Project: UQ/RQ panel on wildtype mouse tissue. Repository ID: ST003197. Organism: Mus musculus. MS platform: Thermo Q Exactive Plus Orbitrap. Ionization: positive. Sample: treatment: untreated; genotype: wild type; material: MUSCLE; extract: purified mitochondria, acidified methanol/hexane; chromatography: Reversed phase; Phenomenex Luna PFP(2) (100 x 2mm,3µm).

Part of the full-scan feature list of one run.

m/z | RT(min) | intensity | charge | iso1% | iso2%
677.484 | 8.61 | 1.9e4 | - | - | -
648.474 | 8.61 | 1.5e4 | - | - | -
705.514 | 8.61 | 1.4e4 | - | - | -
790.581 | 8.61 | 1.2e4 | - | - | -
686.427 | 8.61 | 3.5e4 | - | - | -
913.711 | 8.61 | 1.7e4 | - | - | -
935.711 | 8.61 | 2.2e4 | - | - | -
880.629 | 8.61 | 1.3e4 | - | - | -
907.870 | 8.62 | 1.5e4 | - | - | -
891.678 | 8.62 | 2.1e4 | - | - | -
937.716 | 8.62 | 2.0e4 | - | - | -
702.535 | 8.62 | 1.9e4 | - | - | -
858.672 | 8.62 | 1.7e4 | - | - | -
791.558 | 8.62 | 1.6e4 | - | - | -
837.590 | 8.62 | 1.4e4 | - | - | -
870.713 | 8.62 | 2.2e4 | - | - | -
907.667 | 8.62 | 2.2e4 | - | - | -
924.761 | 8.62 | 2.0e4 | - | - | -
909.681 | 8.63 | 3.1e4 | 1 | 54 | -
649.444 | 8.63 | 1.7e4 | - | - | -
605.418 | 8.63 | 1.7e4 | - | - | -
619.434 | 8.63 | 1.5e4 | - | - | -
814.642 | 8.63 | 1.3e4 | 1 | 71 | -
775.575 | 8.63 | 1.3e4 | - | - | -
673.530 | 8.63 | 1.2e4 | - | - | -
664.632 | 8.63 | 1.2e4 | - | - | -
886.693 | 8.63 | 1.3e4 | - | - | -
925.766 | 8.63 | 2.0e4 | - | - | -
935.897 | 8.63 | 1.4e4 | - | - | -
962.913 | 8.64 | 1.4e4 | - | - | -
639.601 | 8.64 | 1.6e4 | - | - | -
689.534 | 8.64 | 1.5e4 | - | - | -
913.717 | 8.64 | 2.2e4 | - | - | -
912.712 | 8.64 | 1.9e4 | - | - | -
933.693 | 8.64 | 1.8e4 | - | - | -
835.574 | 8.64 | 1.7e4 | - | - | -
717.559 | 8.64 | 1.5e4 | - | - | -
639.618 | 8.64 | 1.5e4 | - | - | -
777.582 | 8.64 | 1.3e4 | - | - | -
643.519 | 8.64 | 1.2e4 | - | - | -
861.603 | 8.64 | 1.2e4 | 1 | 77 | -
944.718 | 8.64 | 1.2e4 | 1 | 84 | 97
624.604 | 8.64 | 1.2e4 | 1 | 59 | -
879.623 | 8.64 | 2.3e4 | - | - | -
661.500 | 8.64 | 2.2e4 | 1 | 34 | -
632.649 | 8.64 | 2.1e4 | - | - | -
791.550 | 8.64 | 1.3e4 | - | - | -
619.440 | 8.64 | 1.3e4 | - | - | -
880.617 | 8.65 | 1.3e4 | - | - | -
757.465 | 8.65 | 1.2e4 | - | - | -
967.688 | 8.65 | 1.2e4 | - | - | -
792.597 | 8.65 | 2.0e4 | - | - | -
917.696 | 8.66 | 2.2e4 | 1 | 72 | -
693.468 | 8.66 | 1.4e4 | - | - | -
738.542 | 8.66 | 1.3e4 | - | - | -
883.658 | 8.67 | 1.8e4 | - | - | -
892.690 | 8.67 | 1.5e4 | - | - | -
656.522 | 8.67 | 1.4e4 | - | - | -
872.726 | 8.67 | 1.3e4 | - | - | -
622.439 | 8.67 | 1.3e4 | - | - | -
780.560 | 8.67 | 1.3e4 | - | - | -
730.562 | 8.67 | 2.2e4 | - | - | -
605.414 | 8.67 | 1.6e4 | - | - | -
836.584 | 8.67 | 1.4e4 | - | - | -
763.847 | 8.67 | 1.2e4 | - | - | -
792.587 | 8.68 | 1.9e4 | - | - | -
886.698 | 8.68 | 1.2e4 | - | - | -
659.510 | 8.68 | 1.3e4 | - | - | -
936.711 | 8.69 | 1.3e4 | - | - | -
811.566 | 8.69 | 1.3e4 | - | - | -
677.477 | 8.69 | 1.3e4 | - | - | -
925.756 | 8.69 | 2.0e4 | - | - | -
903.549 | 8.69 | 1.8e4 | - | - | -
899.749 | 8.69 | 1.7e4 | - | - | -
669.422 | 8.69 | 1.7e4 | - | - | -
617.467 | 8.69 | 1.5e4 | - | - | -
774.586 | 8.69 | 1.4e4 | - | - | -
693.487 | 8.69 | 1.3e4 | - | - | -
647.469 | 8.69 | 1.2e4 | - | - | -
917.707 | 8.69 | 2.3e4 | - | - | -
907.671 | 8.69 | 1.9e4 | - | - | -
788.610 | 8.69 | 1.7e4 | - | - | -
912.719 | 8.69 | 1.6e4 | - | - | -
865.660 | 8.69 | 1.2e4 | - | - | -
748.548 | 8.70 | 1.7e4 | - | - | -
935.727 | 8.70 | 1.6e4 | - | - | -
760.860 | 8.70 | 1.3e4 | - | - | -
880.611 | 8.70 | 1.2e4 | - | - | -
629.502 | 8.70 | 1.6e4 | 1 | 41 | -
648.466 | 8.70 | 1.4e4 | - | - | -
791.557 | 8.70 | 1.3e4 | - | - | -
622.436 | 8.71 | 1.2e4 | - | - | -
915.700 | 8.71 | 1.4e4 | - | - | -
917.694 | 8.71 | 2.0e4 | - | - | -
907.846 | 8.71 | 1.3e4 | - | - | -
601.465 | 8.71 | 1.7e4 | - | - | -
791.553 | 8.71 | 1.2e4 | - | - | -
669.431 | 8.72 | 1.9e4 | - | - | -
639.617 | 8.72 | 1.5e4 | - | - | -
932.868 | 8.72 | 1.3e4 | - | - | -
871.727 | 8.72 | 1.8e4 | - | - | -
748.556 | 8.72 | 1.7e4 | - | - | -
836.583 | 8.72 | 1.5e4 | - | - | -
912.714 | 8.72 | 1.9e4 | - | - | -
817.448 | 8.72 | 1.8e4 | - | - | -
814.642 | 8.72 | 1.2e4 | - | - | -
673.527 | 8.72 | 1.4e4 | - | - | -
907.667 | 8.73 | 1.7e4 | - | - | -
835.577 | 8.73 | 1.8e4 | - | - | -
702.536 | 8.73 | 1.6e4 | - | - | -
775.577 | 8.73 | 1.5e4 | - | - | -
880.624 | 8.73 | 1.4e4 | - | - | -
753.511 | 8.73 | 2.0e4 | - | - | -
792.589 | 8.73 | 2.0e4 | - | - | -
935.716 | 8.73 | 1.8e4 | - | - | -
884.682 | 8.73 | 1.8e4 | - | - | -
870.706 | 8.73 | 1.7e4 | - | - | -
886.701 | 8.73 | 1.4e4 | - | - | -
645.505 | 8.74 | 2.0e4 | - | - | -
649.438 | 8.74 | 1.9e4 | - | - | -
904.549 | 8.74 | 1.2e4 | - | - | -
907.681 | 8.75 | 1.9e4 | - | - | -
793.597 | 8.75 | 1.8e4 | - | - | -
774.585 | 8.75 | 1.3e4 | - | - | -
761.584 | 8.75 | 1.3e4 | - | - | -
879.612 | 8.75 | 2.2e4 | - | - | -
727.462 | 8.75 | 1.9e4 | - | - | -
776.579 | 8.75 | 1.4e4 | - | - | -
713.443 | 8.75 | 1.9e4 | - | - | -
904.538 | 8.75 | 1.5e4 | - | - | -
817.471 | 8.75 | 1.4e4 | - | - | -
939.732 | 8.75 | 1.3e4 | - | - | -
870.712 | 8.75 | 2.1e4 | - | - | -
753.516 | 8.76 | 1.7e4 | - | - | -
641.586 | 8.76 | 1.3e4 | - | - | -
633.461 | 8.76 | 1.3e4 | - | - | -
764.557 | 8.76 | 1.2e4 | - | - | -
796.528 | 8.76 | 2.0e4 | - | - | -
649.447 | 8.76 | 1.8e4 | - | - | -
918.696 | 8.76 | 1.6e4 | - | - | -
690.528 | 8.76 | 1.6e4 | 2 | 60 | -
693.472 | 8.76 | 1.5e4 | - | - | -
667.642 | 8.76 | 1.7e4 | - | - | -
648.470 | 8.76 | 1.3e4 | - | - | -
841.674 | 8.76 | 1.3e4 | - | - | -
902.544 | 8.77 | 3.0e4 | - | - | -
702.536 | 8.77 | 1.7e4 | - | - | -
738.540 | 8.77 | 1.4e4 | - | - | -
689.530 | 8.77 | 1.3e4 | - | - | -
917.705 | 8.77 | 2.1e4 | - | - | -
811.568 | 8.77 | 1.2e4 | - | - | -
719.542 | 8.78 | 1.2e4 | - | - | -
903.541 | 8.78 | 2.3e4 | - | - | -
639.617 | 8.78 | 1.8e4 | - | - | -
796.539 | 8.78 | 1.5e4 | - | - | -
666.470 | 8.78 | 1.2e4 | - | - | -
913.714 | 8.78 | 1.4e4 | - | - | -
624.604 | 8.78 | 1.3e4 | 1 | 62 | -
735.527 | 8.79 | 1.3e4 | - | - | -
730.566 | 8.79 | 2.0e4 | - | - | -
638.614 | 8.80 | 2.9e4 | - | - | -
935.721 | 8.80 | 1.9e4 | - | - | -
717.554 | 8.80 | 1.2e4 | - | - | -
865.669 | 8.80 | 1.3e4 | - | - | -
751.527 | 8.81 | 2.1e4 | - | - | -
677.484 | 8.81 | 1.8e4 | - | - | -
796.526 | 8.81 | 1.7e4 | - | - | -
753.507 | 8.81 | 1.5e4 | - | - | -
790.588 | 8.81 | 1.3e4 | - | - | -
661.504 | 8.81 | 2.2e4 | - | - | -
767.532 | 8.81 | 1.8e4 | - | - | -
721.502 | 8.81 | 1.3e4 | - | - | -
748.554 | 8.81 | 1.7e4 | - | - | -
643.518 | 8.81 | 1.4e4 | - | - | -
638.617 | 8.81 | 2.9e4 | - | - | -
908.258 | 8.81 | 1.6e4 | - | - | -
791.554 | 8.81 | 1.4e4 | - | - | -
938.724 | 8.81 | 1.2e4 | - | - | -
757.466 | 8.81 | 1.2e4 | - | - | -
934.875 | 8.82 | 1.9e4 | - | - | -
907.867 | 8.82 | 2.1e4 | - | - | -
732.555 | 8.82 | 1.9e4 | - | - | -
730.562 | 8.82 | 1.9e4 | - | - | -
936.713 | 8.82 | 1.2e4 | - | - | -
912.715 | 8.82 | 2.1e4 | - | - | -
710.510 | 8.82 | 2.0e4 | - | - | -
945.724 | 8.82 | 1.3e4 | - | - | -
674.505 | 8.82 | 1.2e4 | - | - | -
854.589 | 8.82 | 1.2e4 | - | - | -
633.461 | 8.82 | 1.2e4 | - | - | -
649.437 | 8.83 | 1.8e4 | 1 | 50 | -
904.552 | 8.83 | 1.3e4 | - | - | -
858.663 | 8.83 | 1.2e4 | - | - | -
751.533 | 8.83 | 1.9e4 | - | - | -
832.635 | 8.84 | 1.3e4 | - | - | -
899.760 | 8.84 | 1.3e4 | - | - | -
730.422 | 8.85 | 2.0e4 | - | - | -
649.445 | 8.85 | 1.8e4 | - | - | -
788.604 | 8.85 | 1.7e4 | 1 | 61 | -
894.706 | 8.85 | 4.5e4 | - | - | -
631.551 | 8.85 | 4.5e4 | - | - | -
909.688 | 8.85 | 4.2e4 | 1 | 56 | -
911.708 | 8.85 | 3.9e4 | - | - | -
922.733 | 8.85 | 3.7e4 | - | - | -
773.434 | 8.85 | 3.4e4 | - | - | -
883.675 | 8.85 | 3.1e4 | - | - | -
642.372 | 8.85 | 3.1e4 | - | - | -
917.704 | 8.85 | 3.1e4 | 1 | 55 | -
867.687 | 8.85 | 3.0e4 | 1 | 73 | -
871.722 | 8.85 | 2.9e4 | - | - | -
937.719 | 8.85 | 2.7e4 | 1 | 61 | -
870.710 | 8.85 | 2.6e4 | - | - | -
891.688 | 8.85 | 2.6e4 | - | - | -
702.415 | 8.85 | 2.5e4 | - | - | -
907.671 | 8.85 | 2.5e4 | 1 | 44 | -
885.694 | 8.85 | 2.4e4 | 1 | 82 | -
669.425 | 8.85 | 2.3e4 | - | - | -
750.527 | 8.85 | 2.3e4 | - | - | -
913.721 | 8.85 | 2.1e4 | 1 | 49 | -
933.696 | 8.85 | 1.9e4 | - | - | -
704.518 | 8.85 | 1.9e4 | - | - | -
835.573 | 8.85 | 1.9e4 | - | - | -
791.549 | 8.85 | 1.7e4 | - | - | -
881.635 | 8.85 | 1.7e4 | - | - | -
628.605 | 8.85 | 1.7e4 | - | - | -
943.716 | 8.85 | 1.7e4 | 1 | 45 | -
863.617 | 8.85 | 1.6e4 | - | - | -
836.573 | 8.85 | 1.6e4 | - | - | -
861.593 | 8.85 | 1.6e4 | - | - | -
880.626 | 8.85 | 1.5e4 | - | - | -
925.754 | 8.85 | 1.5e4 | 1 | 69 | -
865.666 | 8.85 | 1.5e4 | - | - | -
858.669 | 8.85 | 1.5e4 | - | - | -
648.466 | 8.85 | 1.3e4 | - | - | -
619.430 | 8.85 | 1.3e4 | - | - | -
843.692 | 8.85 | 1.3e4 | - | - | -
841.671 | 8.85 | 1.3e4 | - | - | -
931.681 | 8.85 | 1.3e4 | - | - | -
811.576 | 8.85 | 1.2e4 | - | - | -
801.608 | 8.85 | 1.2e4 | - | - | -
640.586 | 8.85 | 2.7e4 | - | - | -
924.765 | 8.85 | 2.0e4 | - | - | -
892.680 | 8.85 | 1.4e4 | - | - | -
777.580 | 8.85 | 1.4e4 | - | - | -
767.534 | 8.86 | 1.8e4 | - | - | -
907.851 | 8.86 | 1.4e4 | - | - | -
689.522 | 8.86 | 1.2e4 | - | - | -
753.506 | 8.87 | 1.9e4 | - | - | -
710.516 | 8.87 | 1.7e4 | - | - | -
762.847 | 8.87 | 1.7e4 | - | - | -
935.706 | 8.87 | 1.6e4 | - | - | -
707.487 | 8.87 | 1.3e4 | - | - | -
723.509 | 8.87 | 2.9e4 | - | - | -
879.606 | 8.87 | 2.0e4 | - | - | -
605.420 | 8.87 | 1.8e4 | - | - | -
641.593 | 8.87 | 1.6e4 | - | - | -
719.551 | 8.87 | 1.5e4 | - | - | -
705.510 | 8.87 | 1.3e4 | - | - | -
884.681 | 8.87 | 1.2e4 | - | - | -
774.592 | 8.87 | 1.2e4 | - | - | -
884.692 | 8.87 | 1.5e4 | - | - | -
643.524 | 8.87 | 1.3e4 | - | - | -
693.468 | 8.88 | 1.2e4 | - | - | -
673.528 | 8.88 | 1.4e4 | - | - | -
767.526 | 8.88 | 1.7e4 | - | - | -
617.471 | 8.89 | 1.7e4 | - | - | -
677.478 | 8.89 | 1.7e4 | - | - | -
868.691 | 8.89 | 1.3e4 | - | - | -
835.577 | 8.89 | 1.2e4 | - | - | -
792.594 | 8.89 | 1.9e4 | - | - | -
700.558 | 8.89 | 1.4e4 | - | - | -
935.705 | 8.90 | 1.9e4 | - | - | -
749.545 | 8.90 | 1.2e4 | - | - | -
648.476 | 8.90 | 1.5e4 | - | - | -
702.534 | 8.91 | 1.7e4 | - | - | -
601.468 | 8.91 | 1.8e4 | - | - | -
884.686 | 8.91 | 1.6e4 | - | - | -
751.528 | 8.91 | 2.1e4 | - | - | -
693.475 | 8.92 | 1.3e4 | - | - | -
871.719 | 8.92 | 2.6e4 | - | - | -
883.673 | 8.92 | 2.5e4 | - | - | -
835.572 | 8.92 | 2.1e4 | - | - | -
937.726 | 8.92 | 2.0e4 | - | - | -
796.527 | 8.92 | 1.8e4 | - | - | -
891.679 | 8.92 | 1.7e4 | - | - | -
939.736 | 8.92 | 1.5e4 | - | - | -
915.700 | 8.92 | 1.4e4 | - | - | -
706.510 | 8.92 | 1.2e4 | - | - | -
858.661 | 8.92 | 1.2e4 | - | - | -
674.509 | 8.92 | 1.2e4 | - | - | -
924.757 | 8.92 | 1.8e4 | - | - | -
689.528 | 8.92 | 1.6e4 | - | - | -
761.579 | 8.92 | 1.3e4 | - | - | -
643.518 | 8.93 | 1.3e4 | - | - | -
638.617 | 8.93 | 2.8e4 | - | - | -
777.581 | 8.93 | 1.5e4 | - | - | -
746.559 | 8.93 | 1.3e4 | - | - | -
879.609 | 8.93 | 2.1e4 | - | - | -
788.611 | 8.93 | 1.7e4 | - | - | -
677.492 | 8.93 | 1.5e4 | - | - | -
774.581 | 8.93 | 1.4e4 | - | - | -
931.678 | 8.93 | 1.2e4 | - | - | -
868.692 | 8.94 | 1.7e4 | - | - | -
732.562 | 8.94 | 1.7e4 | - | - | -
913.712 | 8.94 | 1.7e4 | - | - | -
892.689 | 8.94 | 1.5e4 | - | - | -
858.665 | 8.94 | 1.3e4 | - | - | -
817.449 | 8.94 | 2.1e4 | - | - | -
748.554 | 8.94 | 2.1e4 | - | - | -
601.470 | 8.94 | 2.0e4 | - | - | -
819.595 | 8.94 | 1.4e4 | - | - | -
652.636 | 8.94 | 1.2e4 | 1 | 52 | -
906.866 | 8.95 | 1.5e4 | - | - | -
656.525 | 8.95 | 1.5e4 | - | - | -
939.728 | 8.95 | 1.2e4 | - | - | -
697.653 | 8.95 | 2.3e4 | - | - | -
912.723 | 8.95 | 1.5e4 | - | - | -
639.618 | 8.95 | 1.3e4 | - | - | -
719.544 | 8.95 | 1.2e4 | - | - | -
639.406 | 8.95 | 1.2e4 | - | - | -
686.544 | 8.95 | 2.4e4 | - | - | -
702.538 | 8.95 | 1.9e4 | - | - | -
910.697 | 8.95 | 1.8e4 | - | - | -
689.532 | 8.95 | 1.7e4 | - | - | -
629.499 | 8.95 | 1.6e4 | - | - | -
677.481 | 8.95 | 1.5e4 | - | - | -
790.588 | 8.95 | 1.3e4 | - | - | -
746.564 | 8.95 | 1.3e4 | - | - | -
687.432 | 8.95 | 1.2e4 | - | - | -
682.485 | 8.96 | 1.9e4 | - | - | -
673.529 | 8.96 | 1.5e4 | - | - | -
726.456 | 8.96 | 2.2e4 | - | - | -
633.456 | 8.97 | 1.2e4 | - | - | -
643.523 | 8.97 | 1.2e4 | - | - | -
753.515 | 8.97 | 1.9e4 | - | - | -
645.505 | 8.97 | 1.8e4 | - | - | -
702.525 | 8.97 | 1.9e4 | - | - | -
649.438 | 8.97 | 1.6e4 | - | - | -
751.521 | 8.98 | 1.7e4 | - | - | -
661.504 | 8.98 | 2.2e4 | - | - | -
690.525 | 8.98 | 1.5e4 | - | - | -
835.568 | 8.98 | 1.9e4 | - | - | -
689.522 | 8.98 | 1.5e4 | - | - | -
760.861 | 8.98 | 1.2e4 | - | - | -
619.437 | 8.98 | 1.2e4 | - | - | -
892.679 | 8.98 | 1.3e4 | - | - | -
857.653 | 8.98 | 1.2e4 | - | - | -
649.449 | 8.99 | 1.8e4 | - | - | -
881.651 | 8.99 | 1.6e4 | - | - | -
811.562 | 8.99 | 1.6e4 | - | - | -
744.580 | 8.99 | 1.7e4 | - | - | -
749.547 | 8.99 | 1.3e4 | - | - | -
689.531 | 8.99 | 1.7e4 | - | - | -
643.515 | 8.99 | 1.3e4 | - | - | -
717.554 | 8.99 | 1.2e4 | - | - | -
793.590 | 9.00 | 1.6e4 | - | - | -
730.553 | 9.00 | 1.7e4 | - | - | -
702.420 | 9.00 | 2.0e4 | - | - | -
702.532 | 9.00 | 1.9e4 | 1 | 54 | -
935.708 | 9.00 | 1.8e4 | - | - | -
899.747 | 9.00 | 1.6e4 | - | - | -
918.698 | 9.00 | 1.4e4 | - | - | -
841.676 | 9.00 | 1.2e4 | - | - | -
891.688 | 9.00 | 2.0e4 | - | - | -
792.590 | 9.00 | 1.9e4 | - | - | -
774.585 | 9.01 | 1.5e4 | - | - | -
611.620 | 9.01 | 2.5e4 | - | - | -
735.533 | 9.01 | 1.2e4 | - | - | -
730.563 | 9.01 | 1.8e4 | - | - | -
645.506 | 9.01 | 1.8e4 | - | - | -
746.559 | 9.01 | 1.2e4 | - | - | -
696.650 | 9.02 | 4.6e4 | - | - | -
879.617 | 9.02 | 1.9e4 | - | - | -
682.487 | 9.02 | 1.9e4 | - | - | -
913.716 | 9.02 | 1.7e4 | - | - | -
899.733 | 9.02 | 1.3e4 | - | - | -
925.755 | 9.02 | 1.7e4 | - | - | -
629.502 | 9.02 | 1.5e4 | - | - | -
933.685 | 9.03 | 1.3e4 | - | - | -
639.618 | 9.03 | 1.2e4 | - | - | -
732.558 | 9.03 | 1.9e4 | - | - | -
673.538 | 9.03 | 1.5e4 | - | - | -
773.432 | 9.03 | 1.8e4 | - | - | -
700.566 | 9.03 | 1.2e4 | - | - | -
648.472 | 9.03 | 1.2e4 | - | - | -
910.699 | 9.04 | 2.1e4 | - | - | -
649.443 | 9.04 | 1.8e4 | - | - | -
791.554 | 9.04 | 1.3e4 | - | - | -
854.581 | 9.04 | 1.2e4 | - | - | -
945.729 | 9.04 | 1.2e4 | - | - | -
885.697 | 9.04 | 1.9e4 | - | - | -
717.552 | 9.04 | 1.3e4 | - | - | -
689.521 | 9.05 | 1.3e4 | - | - | -
881.639 | 9.05 | 1.2e4 | - | - | -
788.610 | 9.05 | 1.7e4 | - | - | -
706.511 | 9.05 | 1.4e4 | - | - | -
673.528 | 9.06 | 1.7e4 | - | - | -
656.525 | 9.06 | 1.5e4 | - | - | -
865.668 | 9.06 | 1.3e4 | - | - | -
922.733 | 9.06 | 2.9e4 | - | - | -
